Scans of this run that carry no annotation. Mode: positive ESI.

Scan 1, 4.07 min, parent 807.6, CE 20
mass/charge: 807.6 235.2 205.1 191.1 184.1 181.1 177.1 161.1 159.1 147.1 145.1 133.1 131.1 115.1 103.1 101.1 101.1 89.1 87.1 73.0
Height: 32 16 21 33 53 25 31 18 21 54 15 72 19 32 66 15 18 100 25 17

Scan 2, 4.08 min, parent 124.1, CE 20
mass/charge: 124.1 122.1
Height: 100 65

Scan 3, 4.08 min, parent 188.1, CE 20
mass/charge: 97.1
Height: 100

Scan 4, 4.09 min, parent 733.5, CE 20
mass/charge: 733.5 733.3 301.1 249.2 205.2 191.1 189.2 181.1 177.1 159.1 147.1 145.1 133.1 131.1 129.1 117.1 115.1 103.1 101.1 101.1 89.1 87.1 87.0 73.0
Height: 14 10 18 10 11 34 12 11 27 11 42 17 77 10 12 13 16 52 21 20 100 16 13 10

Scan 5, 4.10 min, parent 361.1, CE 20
mass/charge: 215.1 182.1 181.1 137.1
Height: 3 12 100 3

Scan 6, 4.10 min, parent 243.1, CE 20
mass/charge: 132.1 130.1 86.1 84.0
Height: 54 33 87 100

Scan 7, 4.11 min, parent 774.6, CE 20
mass/charge: 774.7 774.6 771.9 756.6 205.1 191.1 184.1 181.1 177.1 161.1 159.1 147.1 145.1 133.1 131.1 129.1 117.1 115.1 103.1 101.1 101.1 89.1 87.1 87.0 73.0
Height: 10 20 9 11 11 24 11 22 26 17 16 37 9 78 14 17 14 13 47 18 16 100 18 12 11

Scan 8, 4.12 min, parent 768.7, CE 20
mass/charge: 768.9 768.7 768.6 768.5 334.2 333.2 235.2 205.2 203.2 191.1 189.2 181.1 177.1 161.1 159.1 147.1 145.1 134.1 133.1 117.1 115.1 103.1 101.1 101.1 89.1 87.1 87.0 73.1
Height: 8 9 12 14 14 59 11 15 9 26 8 12 19 10 18 28 12 8 60 12 12 57 14 16 100 16 9 9

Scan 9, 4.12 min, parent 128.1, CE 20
mass/charge: 100.1 70.1
Height: 89 100

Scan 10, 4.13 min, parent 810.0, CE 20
mass/charge: 810.0 809.6 807.6 806.6 583.3 205.2 191.1 184.1 177.1 159.1 147.1 145.1 133.1 129.1 117.1 115.1 103.1 101.1 89.1 87.1 87.0 85.1 73.1 73.0
Height: 12 31 27 13 43 12 32 51 27 16 47 14 64 13 16 12 56 16 100 27 17 12 14 13

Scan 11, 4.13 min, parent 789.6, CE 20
mass/charge: 789.6 787.6 786.6 333.2 249.2 235.2 205.1 191.1 184.1 177.1 161.1 159.1 147.1 145.1 133.1 131.1 129.1 117.1 115.1 103.1 101.1 101.1 89.1 87.1 87.0 73.1
Height: 18 55 47 42 13 16 16 29 60 20 21 17 46 17 100 23 17 19 18 64 29 14 97 28 19 25

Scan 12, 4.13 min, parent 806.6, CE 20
mass/charge: 806.6 249.2 235.2 205.2 191.1 184.1 181.1 177.1 159.1 147.1 145.1 133.1 131.1 129.1 117.1 115.1 103.1 101.1 101.1 89.1 87.1 87.0 85.1 73.0
Height: 79 12 21 14 38 76 23 25 17 45 21 71 12 11 21 16 39 20 15 100 21 16 18 12

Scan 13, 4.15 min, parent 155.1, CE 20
mass/charge: 128.1 109.1 100.1 82.1 70.1 67.0
Height: 82 100 37 33 22 13

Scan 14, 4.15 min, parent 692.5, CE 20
mass/charge: 692.5 451.3 450.3 433.3 432.3 415.3 414.3 243.1 191.1 181.1 177.1 159.1 147.1 133.1 117.1 103.1 101.1 101.1 89.1 87.1 73.1
Height: 16 21 60 13 48 27 74 14 24 85 38 14 45 62 15 57 18 17 100 20 15

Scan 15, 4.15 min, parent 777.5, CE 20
mass/charge: 777.8 777.5 777.4 774.9 601.3 583.3 581.3 341.3 333.2 191.1 184.1 181.1 177.1 159.1 147.1 133.1 131.1 129.1 117.1 115.1 103.1 101.1 101.1 89.1 87.1 87.0 73.0
Height: 10 10 12 10 39 62 12 58 13 28 16 14 27 12 43 64 16 11 16 13 52 17 13 100 16 12 10

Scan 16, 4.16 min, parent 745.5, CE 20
mass/charge: 745.5 334.2 333.2 301.1 249.2 235.2 205.1 191.1 181.1 177.1 159.1 147.1 145.1 133.1 131.1 117.1 115.1 103.1 101.1 101.1 89.1 87.1 87.0 73.1 73.0
Height: 11 15 30 13 10 18 14 23 13 23 10 42 11 70 15 11 10 42 20 14 100 14 19 11 10

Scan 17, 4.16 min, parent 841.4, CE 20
mass/charge: 841.6 663.5 630.4 601.3 583.3 450.3 432.3 341.3 249.2 235.2 205.2 191.1 181.1 177.1 161.1 159.1 147.1 145.1 133.1 131.1 117.1 115.1 103.1 101.1 101.1 89.1 87.1 87.0
Height: 25 30 26 32 37 52 24 36 22 25 27 29 45 47 33 33 54 33 100 35 30 37 65 31 34 98 31 33

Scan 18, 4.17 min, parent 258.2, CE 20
mass/charge: 258.2 243.1 86.1 84.0
Height: 100 33 44 66

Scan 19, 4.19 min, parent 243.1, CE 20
mass/charge: 197.1 132.1 130.1 129.1 86.1 84.0
Height: 30 54 44 18 100 91

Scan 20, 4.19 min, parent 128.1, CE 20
mass/charge: 100.1 70.1
Height: 100 82

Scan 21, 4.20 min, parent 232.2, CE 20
mass/charge: 214.1 199.1 196.1 181.1 163.1 153.1 135.1 134.1 125.1 107.1 97.1 93.1 85.0 83.1
Height: 100 39 32 15 19 13 21 18 13 22 29 27 15 14

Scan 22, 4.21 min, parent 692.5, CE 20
mass/charge: 692.5 451.3 450.3 433.3 432.3 415.3 414.3 243.1 191.1 181.1 177.1 147.1 145.1 133.1 129.1 117.1 117.1 115.1 103.1 101.1 101.1 89.1 87.0
Height: 44 25 64 26 43 29 100 27 36 35 31 38 16 69 20 16 15 20 64 25 18 98 17

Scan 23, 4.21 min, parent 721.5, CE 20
mass/charge: 719.5 235.2 205.1 191.1 177.1 161.1 159.1 147.1 145.1 133.1 117.1 115.1 103.1 101.1 89.1 87.1 87.0 73.1
Height: 11 14 12 22 27 11 11 34 15 78 12 12 47 17 100 23 13 12

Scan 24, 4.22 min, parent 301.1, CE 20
mass/charge: 301.1 255.1 113.1
Height: 69 84 100

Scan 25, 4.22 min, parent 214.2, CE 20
mass/charge: 185.1 170.1
Height: 51 100

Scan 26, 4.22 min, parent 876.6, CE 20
mass/charge: 876.6 603.5 450.3 205.1 191.1 177.1 159.1 147.1 133.1 129.1 103.1 101.1 89.1 87.1
Height: 24 27 23 21 23 35 23 43 88 22 62 23 100 27

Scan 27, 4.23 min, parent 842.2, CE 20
mass/charge: 601.3 583.3 450.3 432.3 341.3 235.2 191.1 181.1 177.1 161.1 159.1 147.1 145.1 133.1 131.1 129.1 115.1 103.1 101.1 101.1 89.1 87.1
Height: 16 32 28 24 21 19 32 18 31 20 25 43 26 100 17 25 18 63 33 29 87 29

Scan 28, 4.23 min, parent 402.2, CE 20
mass/charge: 402.2 385.2 133.1 103.0 89.1 87.0
Height: 38 100 43 75 68 22

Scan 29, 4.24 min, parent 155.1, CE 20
mass/charge: 155.1 139.1 129.1 128.1 110.1 109.1 100.1 99.0 97.1 93.1 82.1 70.1 67.0
Height: 6 3 7 80 8 100 32 3 5 3 20 12 9

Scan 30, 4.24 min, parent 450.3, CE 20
mass/charge: 450.3 433.3 432.3 418.3 417.2 416.3 415.3 414.3 340.3 339.3 338.3 337.3 322.3 321.3 263.2 215.2 201.2 181.1 173.0 158.1 155.0 149.1 147.1 135.1 123.1 109.1 99.0 95.1 76.0
Height: 8 11 30 3 14 6 27 100 4 17 5 22 3 6 8 3 4 3 5 5 9 3 3 3 2 3 3 3 7

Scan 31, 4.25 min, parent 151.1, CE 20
mass/charge: 150.1
Height: 100

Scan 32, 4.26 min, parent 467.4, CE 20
mass/charge: 451.3 450.3 433.3 432.3 416.3 415.3 414.3 339.3 321.3 201.2 175.2 158.1
Height: 9 29 15 63 5 39 100 14 4 4 4 5

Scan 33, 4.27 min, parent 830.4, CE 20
mass/charge: 828.6 191.1 184.1 177.1 159.1 147.1 145.1 133.1 131.1 129.1 117.1 115.1 103.1 101.1 101.1 89.1 87.1 87.0
Height: 25 38 18 34 27 71 22 83 21 19 27 29 78 26 24 100 30 19

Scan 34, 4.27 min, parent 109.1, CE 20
mass/charge: 109.1
Height: 100

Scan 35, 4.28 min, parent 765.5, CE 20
mass/charge: 765.7 765.5 762.8 762.6 333.2 249.2 235.2 221.1 205.1 191.1 184.1 177.1 175.1 161.1 159.1 147.1 145.1 133.1 131.1 129.1 117.1 115.1 103.1 101.1 101.1 89.1 87.1 87.0 73.1 73.0
Height: 15 10 9 10 23 11 11 9 15 33 15 27 9 12 14 47 18 85 14 10 15 19 68 25 17 100 18 15 11 12

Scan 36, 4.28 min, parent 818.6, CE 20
mass/charge: 818.6 818.4 818.2 816.6 804.6 235.2 205.1 191.1 184.1 177.1 161.1 159.1 147.1 145.1 133.1 131.1 129.1 117.1 115.1 103.1 101.1 101.1 89.1 87.1 87.0 85.1
Height: 14 15 12 13 14 18 12 24 15 24 14 14 40 19 73 17 16 16 16 59 23 11 100 16 17 13

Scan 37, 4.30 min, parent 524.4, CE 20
mass/charge: 524.4 522.4 506.4 463.2 287.2 185.1 184.1 104.1
Height: 72 11 3 6 3 6 100 19

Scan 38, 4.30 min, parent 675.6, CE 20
mass/charge: 675.6 673.5 235.2 191.1 185.1 184.1 177.1 161.1 147.1 133.1 129.1 103.1 101.1 89.1 87.1 87.0
Height: 42 6 3 7 5 100 7 4 7 18 4 8 4 23 4 5

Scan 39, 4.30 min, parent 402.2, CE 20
mass/charge: 402.2 386.2 385.2 177.1 133.1 131.1 103.0 89.1 87.0
Height: 35 14 100 9 36 9 83 57 24

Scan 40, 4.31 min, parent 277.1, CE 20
mass/charge: 120.1 84.0
Height: 100 68

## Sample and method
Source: Homo sapiens
Acquired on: Bruker Impact II QqTOF
Material: serum
Method: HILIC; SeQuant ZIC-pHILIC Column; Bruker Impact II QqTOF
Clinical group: compensated NAFLD-related cirrhosis
Sample: chromatography: HILIC; SeQuant ZIC-pHILIC Column
Title: Cirrhosis-related metabolomics study
